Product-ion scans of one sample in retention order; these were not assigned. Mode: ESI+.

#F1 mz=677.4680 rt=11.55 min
moz 111.120 abundance 42.4;
moz 133.092 abundance 85.9;
moz 263.176 abundance 43.5;
moz 401.192 abundance 50.0;
moz 422.283 abundance 93.5;
moz 498.151 abundance 50.0;
moz 535.472 abundance 66.3;
moz 536.484 abundance 100.0;
moz 537.480 abundance 94.6;
moz 613.276 abundance 60.9

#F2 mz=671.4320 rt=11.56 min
moz 301.069 abundance 7.3;
moz 346.247 abundance 5.3;
moz 371.239 abundance 5.4;
moz 405.305 abundance 4.0;
moz 495.340 abundance 4.5;
moz 541.779 abundance 6.6;
moz 614.336 abundance 4.5;
moz 615.393 abundance 5.6;
moz 654.413 abundance 5.3;
moz 671.438 abundance 100.0

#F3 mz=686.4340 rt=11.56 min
moz 257.251 abundance 100.0;
moz 360.653 abundance 36.8;
moz 401.996 abundance 44.2;
moz 423.316 abundance 47.4;
moz 508.436 abundance 42.1;
moz 516.364 abundance 39.0;
moz 523.468 abundance 48.4;
moz 537.822 abundance 69.5;
moz 547.478 abundance 42.1;
moz 643.441 abundance 49.5

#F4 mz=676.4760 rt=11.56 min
moz 266.212 abundance 3.8;
moz 346.249 abundance 3.5;
moz 419.312 abundance 8.0;
moz 535.472 abundance 100.0;
moz 536.476 abundance 19.3;
moz 632.182 abundance 3.2;
moz 636.399 abundance 4.5

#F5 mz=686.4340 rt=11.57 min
moz 164.007 abundance 100.0;
moz 177.110 abundance 39.0;
moz 301.072 abundance 49.6;
moz 313.281 abundance 47.3;
moz 351.239 abundance 36.6;
moz 428.925 abundance 40.2;
moz 452.809 abundance 39.0;
moz 547.918 abundance 41.4;
moz 580.195 abundance 40.2;
moz 644.436 abundance 40.2

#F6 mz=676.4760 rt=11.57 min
moz 138.943 abundance 7.1;
moz 505.365 abundance 30.8;
moz 535.446 abundance 19.7;
moz 535.475 abundance 100.0;
moz 535.498 abundance 14.7;
moz 536.451 abundance 9.5;
moz 536.475 abundance 42.7;
moz 536.503 abundance 11.4;
moz 579.514 abundance 8.0;
moz 676.477 abundance 12.0

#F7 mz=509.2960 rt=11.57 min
moz 140.970 abundance 52.4;
moz 179.105 abundance 47.6;
moz 196.181 abundance 61.9;
moz 197.084 abundance 100.0;
moz 327.211 abundance 69.9;
moz 386.120 abundance 58.7;
moz 409.782 abundance 54.0;
moz 450.347 abundance 54.0;
moz 473.424 abundance 81.0;
moz 490.352 abundance 79.4

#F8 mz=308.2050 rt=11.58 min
moz 109.102 abundance 21.5;
moz 147.115 abundance 35.5;
moz 159.118 abundance 38.0;
moz 183.112 abundance 25.6;
moz 208.115 abundance 30.6;
moz 210.142 abundance 35.5;
moz 210.187 abundance 24.8;
moz 223.140 abundance 27.3;
moz 253.128 abundance 57.0;
moz 308.204 abundance 100.0

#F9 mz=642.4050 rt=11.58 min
moz 133.085 abundance 43.6;
moz 209.122 abundance 43.6;
moz 301.268 abundance 100.0;
moz 359.143 abundance 43.6;
moz 427.900 abundance 58.2;
moz 428.168 abundance 54.5;
moz 555.924 abundance 65.5;
moz 563.178 abundance 54.5;
moz 586.263 abundance 74.6;
moz 601.324 abundance 50.9

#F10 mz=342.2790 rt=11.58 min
moz 116.055 abundance 21.5;
moz 160.088 abundance 16.4;
moz 188.997 abundance 22.1;
moz 199.031 abundance 27.8;
moz 241.089 abundance 19.3;
moz 245.225 abundance 34.0;
moz 301.066 abundance 25.9;
moz 301.077 abundance 100.0;
moz 302.085 abundance 17.6;
moz 325.201 abundance 26.6

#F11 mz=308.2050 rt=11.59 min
moz 105.077 abundance 61.0;
moz 122.962 abundance 52.5;
moz 184.884 abundance 62.7;
moz 211.131 abundance 45.8;
moz 223.201 abundance 57.6;
moz 225.130 abundance 50.8;
moz 237.153 abundance 49.2;
moz 250.164 abundance 81.3;
moz 253.120 abundance 100.0;
moz 256.100 abundance 55.9

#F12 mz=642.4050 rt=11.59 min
moz 133.092 abundance 64.9;
moz 159.080 abundance 49.1;
moz 177.112 abundance 43.0;
moz 415.265 abundance 36.9;
moz 479.477 abundance 39.5;
moz 486.137 abundance 48.3;
moz 489.330 abundance 100.0;
moz 538.358 abundance 49.1;
moz 606.446 abundance 46.5;
moz 625.427 abundance 45.6

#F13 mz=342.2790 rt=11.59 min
moz 87.046 abundance 8.6;
moz 116.055 abundance 9.6;
moz 124.125 abundance 8.6;
moz 203.081 abundance 19.2;
moz 212.061 abundance 11.8;
moz 217.055 abundance 15.7;
moz 270.080 abundance 9.6;
moz 301.078 abundance 100.0;
moz 302.079 abundance 47.6;
moz 342.282 abundance 23.2

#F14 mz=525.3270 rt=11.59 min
moz 133.087 abundance 62.2;
moz 199.167 abundance 46.6;
moz 200.178 abundance 75.5;
moz 301.108 abundance 40.0;
moz 327.149 abundance 84.2;
moz 333.180 abundance 37.8;
moz 347.670 abundance 36.7;
moz 481.309 abundance 100.0;
moz 482.278 abundance 46.6;
moz 485.380 abundance 47.8

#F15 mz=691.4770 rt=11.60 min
moz 329.140 abundance 14.0;
moz 353.143 abundance 14.9;
moz 433.205 abundance 14.4;
moz 489.050 abundance 17.9;
moz 511.230 abundance 14.0;
moz 543.098 abundance 28.0;
moz 550.478 abundance 37.6;
moz 551.516 abundance 22.7;
moz 587.794 abundance 15.7;
moz 691.477 abundance 100.0

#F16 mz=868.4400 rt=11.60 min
moz 305.245 abundance 18.0;
moz 419.998 abundance 11.3;
moz 452.147 abundance 18.5;
moz 563.515 abundance 41.9;
moz 591.154 abundance 13.1;
moz 690.526 abundance 12.6;
moz 696.508 abundance 11.3;
moz 776.529 abundance 16.2;
moz 823.221 abundance 11.7;
moz 868.430 abundance 100.0

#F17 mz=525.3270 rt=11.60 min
moz 89.063 abundance 76.3;
moz 133.082 abundance 100.0;
moz 133.093 abundance 88.3;
moz 145.126 abundance 64.9;
moz 199.165 abundance 48.1;
moz 327.136 abundance 92.2;
moz 347.249 abundance 48.1;
moz 419.243 abundance 53.3;
moz 481.267 abundance 48.1;
moz 481.283 abundance 59.8

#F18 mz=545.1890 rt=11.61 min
moz 121.061 abundance 56.9;
moz 202.161 abundance 48.3;
moz 265.101 abundance 41.4;
moz 289.164 abundance 50.0;
moz 317.220 abundance 65.5;
moz 327.229 abundance 44.8;
moz 420.184 abundance 63.8;
moz 425.314 abundance 79.3;
moz 463.188 abundance 48.3;
moz 505.304 abundance 100.0

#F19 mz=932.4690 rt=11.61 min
moz 204.158 abundance 8.0;
moz 560.991 abundance 2.4;
moz 611.366 abundance 2.7;
moz 726.533 abundance 2.8;
moz 732.238 abundance 4.7;
moz 743.371 abundance 2.3;
moz 811.991 abundance 2.7;
moz 885.906 abundance 3.0;
moz 924.305 abundance 2.9;
moz 932.468 abundance 100.0

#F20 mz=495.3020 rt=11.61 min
moz 133.114 abundance 19.1;
moz 196.170 abundance 100.0;
moz 212.245 abundance 17.0;
moz 218.155 abundance 25.8;
moz 353.231 abundance 19.1;
moz 359.240 abundance 17.0;
moz 414.817 abundance 15.5;
moz 455.333 abundance 46.9;
moz 455.356 abundance 55.9;
moz 455.371 abundance 50.8

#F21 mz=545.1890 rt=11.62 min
moz 220.030 abundance 30.8;
moz 280.209 abundance 27.4;
moz 301.176 abundance 33.4;
moz 339.239 abundance 36.8;
moz 375.131 abundance 67.6;
moz 386.192 abundance 32.5;
moz 412.181 abundance 43.7;
moz 477.329 abundance 38.4;
moz 504.313 abundance 100.0;
moz 504.424 abundance 30.0

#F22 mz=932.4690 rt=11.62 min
moz 236.157 abundance 1.8;
moz 457.317 abundance 1.6;
moz 509.353 abundance 1.3;
moz 655.344 abundance 2.6;
moz 758.916 abundance 1.2;
moz 861.340 abundance 1.2;
moz 886.369 abundance 1.5;
moz 891.573 abundance 2.9;
moz 891.971 abundance 1.2;
moz 932.466 abundance 100.0

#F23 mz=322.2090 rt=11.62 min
moz 134.097 abundance 4.2;
moz 282.222 abundance 100.0;
moz 282.237 abundance 13.7;
moz 322.213 abundance 4.3

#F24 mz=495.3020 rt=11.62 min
moz 196.177 abundance 54.4;
moz 277.108 abundance 12.5;
moz 328.251 abundance 12.5;
moz 337.251 abundance 12.5;
moz 455.283 abundance 38.4;
moz 455.357 abundance 100.0;
moz 459.332 abundance 12.5;
moz 477.296 abundance 21.9;
moz 478.185 abundance 23.6;
moz 495.305 abundance 61.8

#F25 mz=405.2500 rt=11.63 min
moz 167.071 abundance 71.4;
moz 172.141 abundance 57.2;
moz 235.167 abundance 57.2;
moz 241.172 abundance 69.4;
moz 246.131 abundance 59.2;
moz 262.987 abundance 63.3;
moz 347.248 abundance 61.2;
moz 363.243 abundance 67.4;
moz 365.248 abundance 79.6;
moz 365.314 abundance 100.0

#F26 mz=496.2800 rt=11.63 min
moz 133.086 abundance 37.7;
moz 177.118 abundance 19.0;
moz 196.169 abundance 88.0;
moz 196.179 abundance 23.0;
moz 283.180 abundance 57.0;
moz 359.305 abundance 33.7;
moz 445.265 abundance 19.0;
moz 445.681 abundance 28.3;
moz 455.357 abundance 100.0;
moz 456.297 abundance 31.4

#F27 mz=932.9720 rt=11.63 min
moz 111.045 abundance 2.1;
moz 331.092 abundance 2.4;
moz 419.298 abundance 4.9;
moz 669.416 abundance 2.2;
moz 691.826 abundance 1.8;
moz 845.966 abundance 1.8;
moz 890.869 abundance 1.8;
moz 893.025 abundance 2.1;
moz 893.986 abundance 1.8;
moz 932.972 abundance 100.0

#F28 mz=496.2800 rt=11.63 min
moz 89.065 abundance 38.7;
moz 126.990 abundance 31.1;
moz 133.090 abundance 41.0;
moz 193.161 abundance 35.7;
moz 196.167 abundance 100.0;
moz 196.178 abundance 41.9;
moz 218.149 abundance 32.7;
moz 291.198 abundance 36.4;
moz 455.346 abundance 78.9;
moz 456.246 abundance 29.6

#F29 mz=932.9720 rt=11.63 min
moz 252.138 abundance 8.1;
moz 391.276 abundance 6.7;
moz 608.914 abundance 5.4;
moz 655.022 abundance 5.4;
moz 747.787 abundance 8.5;
moz 778.830 abundance 5.0;
moz 849.484 abundance 5.2;
moz 876.398 abundance 7.1;
moz 879.466 abundance 6.7;
moz 932.965 abundance 100.0

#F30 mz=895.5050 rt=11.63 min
moz 208.146 abundance 4.1;
moz 352.130 abundance 3.6;
moz 397.207 abundance 3.6;
moz 600.395 abundance 6.5;
moz 611.207 abundance 4.3;
moz 634.844 abundance 3.6;
moz 686.289 abundance 5.8;
moz 772.214 abundance 3.3;
moz 879.603 abundance 4.5;
moz 895.505 abundance 100.0

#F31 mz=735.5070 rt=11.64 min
moz 337.287 abundance 58.2;
moz 363.190 abundance 74.4;
moz 374.879 abundance 55.8;
moz 437.905 abundance 100.0;
moz 453.123 abundance 51.2;
moz 458.314 abundance 100.0;
moz 610.259 abundance 58.2;
moz 701.942 abundance 79.1;
moz 707.461 abundance 93.1;
moz 719.509 abundance 100.0

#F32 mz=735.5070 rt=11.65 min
moz 146.079 abundance 18.5;
moz 194.120 abundance 11.0;
moz 277.016 abundance 8.1;
moz 397.103 abundance 7.8;
moz 410.974 abundance 7.5;
moz 491.944 abundance 13.4;
moz 551.196 abundance 11.9;
moz 602.410 abundance 9.2;
moz 631.440 abundance 11.0;
moz 735.498 abundance 100.0

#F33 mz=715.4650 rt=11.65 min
moz 133.085 abundance 6.0;
moz 541.847 abundance 14.2;
moz 549.530 abundance 8.0;
moz 574.496 abundance 10.4;
moz 583.388 abundance 7.7;
moz 615.335 abundance 8.6;
moz 671.460 abundance 9.1;
moz 675.412 abundance 5.5;
moz 680.317 abundance 7.3;
moz 715.468 abundance 100.0

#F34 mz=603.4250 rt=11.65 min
moz 329.245 abundance 33.8;
moz 399.185 abundance 38.0;
moz 404.428 abundance 100.0;
moz 418.310 abundance 46.5;
moz 440.434 abundance 74.6;
moz 442.328 abundance 36.6;
moz 507.762 abundance 40.8;
moz 558.409 abundance 35.2;
moz 576.396 abundance 33.8;
moz 592.998 abundance 33.8

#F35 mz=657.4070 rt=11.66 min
moz 89.068 abundance 8.3;
moz 119.088 abundance 5.0;
moz 318.172 abundance 11.7;
moz 414.984 abundance 5.7;
moz 423.278 abundance 5.7;
moz 424.847 abundance 5.2;
moz 458.974 abundance 4.5;
moz 470.386 abundance 4.5;
moz 636.076 abundance 14.5;
moz 657.414 abundance 100.0

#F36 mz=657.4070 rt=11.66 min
moz 140.068 abundance 4.5;
moz 175.136 abundance 4.4;
moz 208.101 abundance 4.4;
moz 232.169 abundance 3.9;
moz 263.076 abundance 4.4;
moz 272.208 abundance 6.0;
moz 568.362 abundance 3.7;
moz 613.119 abundance 4.3;
moz 629.408 abundance 3.7;
moz 657.414 abundance 100.0

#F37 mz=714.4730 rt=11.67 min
moz 117.088 abundance 12.1;
moz 133.087 abundance 14.4;
moz 170.128 abundance 17.2;
moz 239.145 abundance 13.0;
moz 376.331 abundance 15.3;
moz 402.195 abundance 19.5;
moz 539.893 abundance 17.7;
moz 558.630 abundance 12.1;
moz 573.501 abundance 100.0;
moz 574.486 abundance 53.0

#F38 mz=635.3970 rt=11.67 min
moz 131.071 abundance 12.4;
moz 145.106 abundance 7.3;
moz 164.012 abundance 11.2;
moz 233.185 abundance 8.4;
moz 239.270 abundance 7.4;
moz 322.175 abundance 17.5;
moz 436.215 abundance 9.3;
moz 496.416 abundance 9.1;
moz 599.579 abundance 16.7;
moz 635.397 abundance 100.0

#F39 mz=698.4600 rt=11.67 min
moz 164.010 abundance 21.9;
moz 249.150 abundance 22.4;
moz 259.171 abundance 12.6;
moz 331.145 abundance 12.6;
moz 385.243 abundance 16.3;
moz 475.853 abundance 12.6;
moz 544.287 abundance 20.0;
moz 611.335 abundance 14.0;
moz 634.437 abundance 19.6;
moz 698.459 abundance 100.0

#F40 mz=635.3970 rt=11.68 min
moz 115.078 abundance 5.9;
moz 133.092 abundance 10.6;
moz 233.149 abundance 6.6;
moz 244.165 abundance 7.3;
moz 260.173 abundance 8.0;
moz 279.095 abundance 10.8;
moz 405.345 abundance 6.1;
moz 571.936 abundance 7.7;
moz 611.036 abundance 6.6;
moz 635.400 abundance 100.0

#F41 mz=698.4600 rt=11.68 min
moz 146.083 abundance 47.1;
moz 164.008 abundance 64.3;
moz 239.144 abundance 45.7;
moz 271.122 abundance 67.1;
moz 291.187 abundance 47.1;
moz 398.716 abundance 81.4;
moz 483.812 abundance 44.3;
moz 557.454 abundance 77.1;
moz 655.423 abundance 68.6;
moz 698.451 abundance 100.0

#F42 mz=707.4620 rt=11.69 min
moz 282.055 abundance 20.5;
moz 596.190 abundance 12.4;
moz 627.855 abundance 21.4;
moz 630.526 abundance 12.4;
moz 644.907 abundance 20.9;
moz 664.898 abundance 39.5;
moz 673.361 abundance 17.1;
moz 678.418 abundance 17.6;
moz 685.427 abundance 26.6;
moz 707.466 abundance 100.0

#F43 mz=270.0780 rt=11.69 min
moz 145.108 abundance 19.2;
moz 201.174 abundance 15.0;
moz 228.068 abundance 29.0;
moz 236.147 abundance 14.0;
moz 240.098 abundance 17.1;
moz 241.089 abundance 36.4;
moz 241.098 abundance 29.8;
moz 242.105 abundance 27.5;
moz 255.111 abundance 100.0;
moz 256.101 abundance 19.7

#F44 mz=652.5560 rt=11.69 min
moz 115.088 abundance 56.6;
moz 116.092 abundance 46.6;
moz 237.223 abundance 29.0;
moz 351.301 abundance 100.0;
moz 352.310 abundance 46.1;
moz 369.322 abundance 80.6;
moz 370.321 abundance 51.9;
moz 377.322 abundance 33.3;
moz 378.328 abundance 73.8;
moz 397.346 abundance 29.5

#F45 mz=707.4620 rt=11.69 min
moz 483.390 abundance 37.1;
moz 542.501 abundance 28.1;
moz 548.791 abundance 38.2;
moz 581.227 abundance 30.3;
moz 649.449 abundance 40.4;
moz 655.451 abundance 25.8;
moz 658.420 abundance 100.0;
moz 667.392 abundance 31.4;
moz 676.617 abundance 26.9;
moz 679.258 abundance 25.8

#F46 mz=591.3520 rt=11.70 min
moz 207.181 abundance 62.8;
moz 326.719 abundance 69.8;
moz 343.223 abundance 97.6;
moz 350.297 abundance 83.7;
moz 391.191 abundance 65.1;
moz 424.080 abundance 65.1;
moz 465.318 abundance 100.0;
moz 550.398 abundance 65.1;
moz 550.720 abundance 90.7;
moz 555.358 abundance 67.4

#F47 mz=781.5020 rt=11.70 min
moz 117.098 abundance 5.9;
moz 184.077 abundance 11.2;
moz 471.230 abundance 5.3;
moz 656.293 abundance 10.3;
moz 699.847 abundance 8.1;
moz 712.144 abundance 6.3;
moz 723.432 abundance 6.8;
moz 736.323 abundance 6.3;
moz 750.995 abundance 15.1;
moz 781.502 abundance 100.0

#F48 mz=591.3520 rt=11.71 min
moz 123.114 abundance 15.5;
moz 135.108 abundance 22.8;
moz 273.114 abundance 20.6;
moz 310.063 abundance 18.4;
moz 322.333 abundance 15.5;
moz 358.016 abundance 25.8;
moz 479.236 abundance 24.3;
moz 523.325 abundance 17.7;
moz 545.385 abundance 34.6;
moz 591.344 abundance 100.0

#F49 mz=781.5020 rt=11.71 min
moz 260.153 abundance 5.7;
moz 455.403 abundance 5.1;
moz 510.420 abundance 7.6;
moz 512.434 abundance 10.0;
moz 537.374 abundance 5.1;
moz 658.951 abundance 5.3;
moz 672.935 abundance 4.9;
moz 683.333 abundance 7.2;
moz 683.392 abundance 6.6;
moz 781.503 abundance 100.0

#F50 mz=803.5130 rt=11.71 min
moz 267.135 abundance 76.9;
moz 325.142 abundance 61.5;
moz 512.237 abundance 61.5;
moz 622.760 abundance 69.2;
moz 635.412 abundance 84.6;
moz 670.417 abundance 71.8;
moz 741.613 abundance 100.0;
moz 749.895 abundance 76.9;
moz 762.432 abundance 64.1;
moz 789.903 abundance 61.5

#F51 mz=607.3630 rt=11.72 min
moz 133.093 abundance 68.7;
moz 145.133 abundance 51.0;
moz 307.136 abundance 58.8;
moz 323.250 abundance 43.2;
moz 332.256 abundance 78.4;
moz 350.060 abundance 49.0;
moz 360.302 abundance 43.2;
moz 471.411 abundance 47.1;
moz 515.840 abundance 100.0;
moz 548.379 abundance 64.7

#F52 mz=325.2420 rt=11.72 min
moz 93.073 abundance 8.7;
moz 105.071 abundance 25.0;
moz 145.059 abundance 8.7;
moz 201.124 abundance 9.7;
moz 202.866 abundance 17.4;
moz 284.291 abundance 100.0;
moz 285.096 abundance 37.2;
moz 285.107 abundance 27.8;
moz 285.296 abundance 17.7;
moz 308.249 abundance 13.2

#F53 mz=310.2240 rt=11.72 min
moz 102.097 abundance 13.6;
moz 171.116 abundance 6.9;
moz 183.038 abundance 9.7;
moz 198.141 abundance 13.8;
moz 228.235 abundance 100.0;
moz 254.175 abundance 6.9;
moz 266.183 abundance 12.8;
moz 267.072 abundance 8.5;
moz 267.193 abundance 7.7;
moz 281.176 abundance 12.6

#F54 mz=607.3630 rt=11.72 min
moz 144.983 abundance 61.1;
moz 254.209 abundance 61.1;
moz 304.193 abundance 63.9;
moz 305.098 abundance 75.0;
moz 377.257 abundance 94.4;
moz 415.691 abundance 86.1;
moz 475.207 abundance 66.7;
moz 530.739 abundance 63.9;
moz 562.376 abundance 100.0;
moz 597.614 abundance 66.7

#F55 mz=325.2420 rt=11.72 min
moz 121.099 abundance 45.7;
moz 135.116 abundance 47.3;
moz 140.988 abundance 58.3;
moz 211.101 abundance 63.1;
moz 215.890 abundance 56.8;
moz 266.997 abundance 50.5;
moz 284.290 abundance 100.0;
moz 284.304 abundance 52.0;
moz 285.109 abundance 61.5;
moz 307.240 abundance 96.2

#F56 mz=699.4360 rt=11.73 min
moz 164.000 abundance 20.2;
moz 218.145 abundance 14.9;
moz 420.209 abundance 26.6;
moz 582.807 abundance 14.4;
moz 596.337 abundance 18.6;
moz 637.132 abundance 34.5;
moz 646.393 abundance 16.5;
moz 656.424 abundance 22.3;
moz 663.593 abundance 19.1;
moz 699.442 abundance 100.0

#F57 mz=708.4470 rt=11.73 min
moz 165.098 abundance 63.6;
moz 272.199 abundance 50.9;
moz 322.138 abundance 63.6;
moz 420.262 abundance 50.9;
moz 510.258 abundance 81.8;
moz 594.823 abundance 49.1;
moz 627.986 abundance 69.1;
moz 655.558 abundance 100.0;
moz 656.931 abundance 54.5;
moz 673.872 abundance 83.6

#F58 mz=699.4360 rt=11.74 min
moz 164.022 abundance 14.7;
moz 192.009 abundance 26.0;
moz 469.466 abundance 13.6;
moz 521.345 abundance 17.4;
moz 535.428 abundance 15.1;
moz 558.456 abundance 17.8;
moz 601.557 abundance 33.3;
moz 656.454 abundance 17.1;
moz 697.237 abundance 11.6;
moz 699.443 abundance 100.0

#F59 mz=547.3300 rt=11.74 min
moz 171.113 abundance 33.3;
moz 250.142 abundance 34.7;
moz 265.127 abundance 33.3;
moz 269.154 abundance 62.5;
moz 295.119 abundance 34.7;
moz 313.284 abundance 47.3;
moz 377.117 abundance 73.6;
moz 428.332 abundance 34.7;
moz 453.347 abundance 57.0;
moz 507.354 abundance 100.0

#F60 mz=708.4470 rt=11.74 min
moz 95.011 abundance 40.3;
moz 217.155 abundance 45.2;
moz 267.161 abundance 61.3;
moz 301.903 abundance 58.1;
moz 567.478 abundance 40.3;
moz 633.052 abundance 45.2;
moz 645.536 abundance 46.8;
moz 649.777 abundance 67.8;
moz 665.446 abundance 100.0;
moz 681.467 abundance 45.2

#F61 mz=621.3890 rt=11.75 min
moz 237.105 abundance 3.0;
moz 327.165 abundance 5.7;
moz 430.224 abundance 3.6;
moz 461.387 abundance 5.0;
moz 539.190 abundance 5.5;
moz 544.830 abundance 3.5;
moz 562.430 abundance 4.3;
moz 565.229 abundance 3.8;
moz 577.352 abundance 4.0;
moz 621.392 abundance 100.0

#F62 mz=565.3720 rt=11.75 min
moz 117.093 abundance 97.7;
moz 215.999 abundance 66.4;
moz 234.181 abundance 60.6;
moz 260.087 abundance 60.6;
moz 265.257 abundance 86.0;
moz 478.345 abundance 68.4;
moz 482.246 abundance 72.3;
moz 498.274 abundance 74.3;
moz 540.334 abundance 74.3;
moz 565.371 abundance 100.0

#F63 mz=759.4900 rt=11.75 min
moz 224.173 abundance 96.3;
moz 420.911 abundance 45.5;
moz 435.383 abundance 94.6;
moz 498.444 abundance 52.7;
moz 578.405 abundance 54.5;
moz 634.411 abundance 60.0;
moz 708.263 abundance 100.0;
moz 719.237 abundance 45.5;
moz 731.951 abundance 45.5;
moz 741.468 abundance 63.6

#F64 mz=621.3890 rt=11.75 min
moz 107.084 abundance 6.5;
moz 124.009 abundance 8.3;
moz 216.121 abundance 12.3;
moz 242.182 abundance 8.3;
moz 329.161 abundance 9.8;
moz 340.911 abundance 7.0;
moz 394.838 abundance 6.8;
moz 422.852 abundance 8.3;
moz 539.345 abundance 9.5;
moz 621.397 abundance 100.0

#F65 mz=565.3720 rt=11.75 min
moz 183.114 abundance 35.4;
moz 237.110 abundance 40.6;
moz 266.215 abundance 31.2;
moz 287.211 abundance 36.5;
moz 441.811 abundance 72.9;
moz 494.338 abundance 29.2;
moz 519.328 abundance 32.3;
moz 524.339 abundance 26.0;
moz 525.360 abundance 36.5;
moz 565.373 abundance 100.0

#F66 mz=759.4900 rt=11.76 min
moz 339.220 abundance 7.6;
moz 341.221 abundance 3.8;
moz 395.228 abundance 11.2;
moz 406.073 abundance 5.2;
moz 438.653 abundance 5.6;
moz 547.354 abundance 4.6;
moz 649.422 abundance 3.7;
moz 702.393 abundance 4.3;
moz 714.460 abundance 4.4;
moz 759.498 abundance 100.0

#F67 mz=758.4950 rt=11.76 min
moz 211.097 abundance 4.0;
moz 332.800 abundance 3.1;
moz 345.176 abundance 2.6;
moz 350.823 abundance 3.7;
moz 501.360 abundance 4.2;
moz 594.664 abundance 2.8;
moz 638.497 abundance 4.1;
moz 656.969 abundance 3.5;
moz 690.751 abundance 5.1;
moz 758.505 abundance 100.0

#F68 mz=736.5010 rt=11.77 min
moz 108.088 abundance 15.5;
moz 539.459 abundance 15.2;
moz 540.203 abundance 11.2;
moz 556.449 abundance 51.5;
moz 556.469 abundance 100.0;
moz 557.458 abundance 36.2;
moz 575.449 abundance 14.0;
moz 595.363 abundance 14.0;
moz 695.786 abundance 14.3;
moz 736.505 abundance 30.7

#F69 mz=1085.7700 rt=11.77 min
moz 540.703 abundance 1.4;
moz 703.433 abundance 1.7;
moz 846.107 abundance 1.1;
moz 863.442 abundance 1.2;
moz 867.198 abundance 1.3;
moz 876.578 abundance 1.5;
moz 996.293 abundance 1.2;
moz 1017.823 abundance 1.3;
moz 1045.994 abundance 1.6;
moz 1085.757 abundance 100.0

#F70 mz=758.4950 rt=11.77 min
moz 273.142 abundance 7.3;
moz 283.267 abundance 6.8;
moz 344.128 abundance 5.7;
moz 444.954 abundance 9.1;
moz 481.734 abundance 6.6;
moz 594.900 abundance 7.3;
moz 678.213 abundance 5.5;
moz 700.395 abundance 6.8;
moz 722.448 abundance 9.1;
moz 758.489 abundance 100.0

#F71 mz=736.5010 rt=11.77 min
moz 172.101 abundance 29.6;
moz 433.283 abundance 19.9;
moz 539.375 abundance 20.8;
moz 556.463 abundance 100.0;
moz 557.463 abundance 48.1;
moz 575.464 abundance 18.5;
moz 624.978 abundance 22.7;
moz 688.434 abundance 16.7;
moz 688.973 abundance 14.3;
moz 736.502 abundance 37.6

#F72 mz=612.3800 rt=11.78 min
moz 151.155 abundance 91.4;
moz 243.177 abundance 80.0;
moz 265.877 abundance 100.0;
moz 436.901 abundance 77.1;
moz 518.042 abundance 74.3;
moz 523.206 abundance 71.4;
moz 531.460 abundance 65.7;
moz 565.366 abundance 68.6;
moz 571.315 abundance 65.7;
moz 583.353 abundance 71.4

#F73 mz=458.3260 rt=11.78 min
moz 118.049 abundance 60.7;
moz 133.101 abundance 95.7;
moz 139.037 abundance 46.4;
moz 177.032 abundance 53.6;
moz 196.973 abundance 48.2;
moz 210.193 abundance 46.4;
moz 301.074 abundance 64.3;
moz 315.163 abundance 51.8;
moz 401.223 abundance 53.6;
moz 417.221 abundance 100.0

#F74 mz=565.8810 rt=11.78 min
moz 187.144 abundance 69.1;
moz 236.142 abundance 73.8;
moz 338.320 abundance 78.6;
moz 389.256 abundance 78.6;
moz 404.205 abundance 57.1;
moz 427.274 abundance 85.7;
moz 442.824 abundance 78.6;
moz 443.798 abundance 61.9;
moz 465.272 abundance 100.0;
moz 535.499 abundance 57.1

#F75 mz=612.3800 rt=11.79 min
moz 167.122 abundance 53.9;
moz 198.194 abundance 55.8;
moz 301.139 abundance 53.9;
moz 335.243 abundance 73.1;
moz 342.272 abundance 55.8;
moz 409.855 abundance 53.9;
moz 442.745 abundance 75.0;
moz 442.989 abundance 100.0;
moz 577.404 abundance 73.1;
moz 590.678 abundance 59.6

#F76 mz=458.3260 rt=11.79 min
moz 99.112 abundance 26.4;
moz 217.040 abundance 28.6;
moz 261.080 abundance 24.2;
moz 273.175 abundance 34.0;
moz 331.206 abundance 29.7;
moz 355.325 abundance 27.5;
moz 373.144 abundance 37.3;
moz 413.229 abundance 33.0;
moz 417.226 abundance 100.0;
moz 418.394 abundance 25.3

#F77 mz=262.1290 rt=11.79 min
moz 106.074 abundance 100.0;
moz 176.151 abundance 87.2;
moz 178.077 abundance 89.8;
moz 185.019 abundance 69.2;
moz 193.044 abundance 64.1;
moz 194.113 abundance 64.1;
moz 222.131 abundance 76.9;
moz 233.119 abundance 53.8;
moz 235.135 abundance 53.8;
moz 248.058 abundance 74.4

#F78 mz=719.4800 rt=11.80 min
moz 157.102 abundance 49.2;
moz 274.936 abundance 38.8;
moz 325.037 abundance 41.8;
moz 325.191 abundance 41.8;
moz 447.244 abundance 55.2;
moz 465.122 abundance 95.5;
moz 472.215 abundance 49.2;
moz 590.495 abundance 62.7;
moz 640.500 abundance 100.0;
moz 691.745 abundance 38.8

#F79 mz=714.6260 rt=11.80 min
moz 175.131 abundance 50.6;
moz 283.261 abundance 58.6;
moz 284.277 abundance 62.4;
moz 291.230 abundance 64.2;
moz 389.238 abundance 59.3;
moz 476.988 abundance 55.6;
moz 573.493 abundance 96.3;
moz 589.314 abundance 98.8;
moz 666.408 abundance 100.0;
moz 667.367 abundance 65.4

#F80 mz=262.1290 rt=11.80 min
moz 117.068 abundance 47.5;
moz 122.113 abundance 59.0;
moz 136.047 abundance 59.0;
moz 167.086 abundance 43.7;
moz 218.194 abundance 43.7;
moz 232.113 abundance 100.0;
moz 246.062 abundance 39.9;
moz 247.138 abundance 72.3;
moz 256.986 abundance 39.9;
moz 259.147 abundance 45.6

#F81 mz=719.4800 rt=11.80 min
moz 175.143 abundance 18.2;
moz 209.067 abundance 12.2;
moz 302.094 abundance 12.7;
moz 303.212 abundance 14.2;
moz 387.242 abundance 13.2;
moz 436.440 abundance 16.7;
moz 590.021 abundance 15.7;
moz 705.766 abundance 13.7;
moz 711.977 abundance 16.7;
moz 719.470 abundance 100.0

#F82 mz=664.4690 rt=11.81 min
moz 281.250 abundance 3.8;
moz 283.260 abundance 4.6;
moz 374.308 abundance 4.0;
moz 381.230 abundance 4.6;
moz 437.219 abundance 5.1;
moz 503.188 abundance 5.2;
moz 523.476 abundance 100.0;
moz 524.480 abundance 32.5;
moz 525.496 abundance 4.6;
moz 664.471 abundance 17.4

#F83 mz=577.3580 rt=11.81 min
moz 138.091 abundance 39.0;
moz 178.950 abundance 29.9;
moz 325.281 abundance 52.0;
moz 325.341 abundance 63.6;
moz 361.270 abundance 100.0;
moz 406.258 abundance 32.5;
moz 486.960 abundance 37.7;
moz 518.367 abundance 35.1;
moz 559.232 abundance 33.8;
moz 560.387 abundance 37.7

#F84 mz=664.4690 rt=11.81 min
moz 177.169 abundance 5.4;
moz 269.274 abundance 5.7;
moz 324.124 abundance 4.5;
moz 325.203 abundance 15.6;
moz 523.470 abundance 100.0;
moz 523.491 abundance 30.2;
moz 524.473 abundance 24.6;
moz 524.492 abundance 19.4;
moz 524.503 abundance 8.3;
moz 664.478 abundance 5.3

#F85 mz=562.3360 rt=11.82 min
moz 117.087 abundance 55.2;
moz 117.093 abundance 100.0;
moz 128.955 abundance 57.4;
moz 243.096 abundance 85.0;
moz 263.123 abundance 55.3;
moz 278.177 abundance 70.2;
moz 328.142 abundance 70.2;
moz 397.316 abundance 68.1;
moz 429.931 abundance 57.4;
moz 526.355 abundance 55.3

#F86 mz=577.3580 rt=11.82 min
moz 123.118 abundance 6.7;
moz 318.289 abundance 9.7;
moz 327.242 abundance 12.5;
moz 362.029 abundance 9.4;
moz 389.230 abundance 7.1;
moz 468.791 abundance 7.7;
moz 520.320 abundance 8.8;
moz 536.319 abundance 15.7;
moz 558.195 abundance 6.2;
moz 577.363 abundance 100.0

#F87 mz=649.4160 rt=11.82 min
moz 151.116 abundance 38.6;
moz 211.139 abundance 47.2;
moz 234.899 abundance 37.1;
moz 289.160 abundance 42.9;
moz 352.029 abundance 98.6;
moz 437.190 abundance 50.0;
moz 506.299 abundance 100.0;
moz 512.332 abundance 40.0;
moz 550.036 abundance 52.9;
moz 554.039 abundance 88.6

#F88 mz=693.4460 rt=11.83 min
moz 302.186 abundance 53.2;
moz 387.209 abundance 53.2;
moz 437.243 abundance 82.9;
moz 524.121 abundance 51.0;
moz 595.888 abundance 78.7;
moz 610.981 abundance 53.2;
moz 645.396 abundance 78.7;
moz 648.355 abundance 57.4;
moz 670.733 abundance 53.2;
moz 676.567 abundance 100.0

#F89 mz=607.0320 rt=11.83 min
moz 142.063 abundance 36.8;
moz 157.127 abundance 40.2;
moz 163.119 abundance 51.7;
moz 177.179 abundance 35.6;
moz 322.096 abundance 31.0;
moz 384.154 abundance 48.3;
moz 487.975 abundance 100.0;
moz 566.419 abundance 50.6;
moz 572.295 abundance 44.8;
moz 589.339 abundance 73.6

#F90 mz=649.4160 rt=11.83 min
moz 173.106 abundance 60.0;
moz 216.927 abundance 67.5;
moz 244.181 abundance 67.5;
moz 259.923 abundance 97.5;
moz 327.222 abundance 67.5;
moz 384.184 abundance 62.5;
moz 422.062 abundance 62.5;
moz 446.334 abundance 72.5;
moz 480.425 abundance 75.0;
moz 613.343 abundance 100.0

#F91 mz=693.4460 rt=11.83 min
moz 175.125 abundance 23.0;
moz 247.175 abundance 17.5;
moz 249.164 abundance 22.2;
moz 335.165 abundance 20.6;
moz 444.069 abundance 19.0;
moz 481.859 abundance 19.0;
moz 532.450 abundance 100.0;
moz 571.893 abundance 22.2;
moz 626.329 abundance 22.2;
moz 652.988 abundance 42.1

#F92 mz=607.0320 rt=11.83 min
moz 132.085 abundance 85.2;
moz 141.129 abundance 46.3;
moz 239.942 abundance 100.0;
moz 277.132 abundance 51.9;
moz 315.152 abundance 57.4;
moz 373.756 abundance 48.2;
moz 452.228 abundance 68.5;
moz 466.413 abundance 63.0;
moz 548.394 abundance 74.1;
moz 579.838 abundance 87.0

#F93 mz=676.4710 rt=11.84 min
moz 101.066 abundance 7.2;
moz 251.235 abundance 8.8;
moz 377.313 abundance 5.7;
moz 391.346 abundance 10.5;
moz 397.319 abundance 4.2;
moz 535.476 abundance 100.0;
moz 536.477 abundance 40.6;
moz 619.409 abundance 6.0;
moz 640.733 abundance 4.7;
moz 676.471 abundance 13.8

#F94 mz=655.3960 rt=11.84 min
moz 202.122 abundance 100.0;
moz 340.097 abundance 90.6;
moz 377.285 abundance 84.4;
moz 496.820 abundance 75.0;
moz 526.654 abundance 75.0;
moz 538.238 abundance 96.9;
moz 570.334 abundance 75.0;
moz 600.261 abundance 78.1;
moz 613.707 abundance 75.0;
moz 634.009 abundance 100.0

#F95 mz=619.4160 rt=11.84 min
moz 221.136 abundance 26.3;
moz 271.167 abundance 40.0;
moz 371.177 abundance 27.4;
moz 386.144 abundance 100.0;
moz 445.185 abundance 26.3;
moz 457.311 abundance 37.9;
moz 476.954 abundance 26.3;
moz 477.197 abundance 28.4;
moz 495.265 abundance 32.6;
moz 538.298 abundance 26.3

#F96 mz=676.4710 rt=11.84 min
moz 123.121 abundance 7.6;
moz 157.084 abundance 9.0;
moz 325.275 abundance 7.6;
moz 418.021 abundance 7.3;
moz 461.289 abundance 9.2;
moz 530.357 abundance 11.6;
moz 535.466 abundance 100.0;
moz 535.484 abundance 95.5;
moz 535.496 abundance 45.5;
moz 536.477 abundance 46.3

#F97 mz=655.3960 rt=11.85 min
moz 59.045 abundance 65.9;
moz 79.068 abundance 77.3;
moz 202.062 abundance 70.5;
moz 216.928 abundance 100.0;
moz 387.248 abundance 63.7;
moz 483.327 abundance 61.4;
moz 488.179 abundance 63.7;
moz 533.318 abundance 61.4;
moz 610.439 abundance 72.8;
moz 647.060 abundance 70.5

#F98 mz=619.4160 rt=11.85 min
moz 97.100 abundance 74.2;
moz 117.097 abundance 100.0;
moz 187.116 abundance 80.7;
moz 206.149 abundance 80.7;
moz 330.279 abundance 77.5;
moz 489.283 abundance 71.0;
moz 546.349 abundance 83.9;
moz 559.298 abundance 74.2;
moz 579.230 abundance 74.2;
moz 591.392 abundance 93.5

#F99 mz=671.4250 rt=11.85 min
moz 145.098 abundance 51.2;
moz 174.029 abundance 68.3;
moz 177.115 abundance 100.0;
moz 198.975 abundance 92.7;
moz 241.223 abundance 100.0;
moz 265.095 abundance 53.6;
moz 466.387 abundance 61.0;
moz 507.481 abundance 82.9;
moz 599.374 abundance 58.5;
moz 626.311 abundance 58.5

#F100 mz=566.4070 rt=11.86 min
moz 111.082 abundance 28.4;
moz 282.272 abundance 26.3;
moz 288.204 abundance 29.5;
moz 297.826 abundance 31.6;
moz 443.811 abundance 29.5;
moz 479.309 abundance 42.1;
moz 525.256 abundance 45.3;
moz 527.173 abundance 27.4;
moz 540.338 abundance 100.0;
moz 541.331 abundance 34.8

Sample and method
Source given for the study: cover crops
Preparation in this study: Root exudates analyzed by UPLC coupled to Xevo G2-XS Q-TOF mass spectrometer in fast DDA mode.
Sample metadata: material: root exudate
Data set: CoverCrop RootExudates LCMS/MS DDA
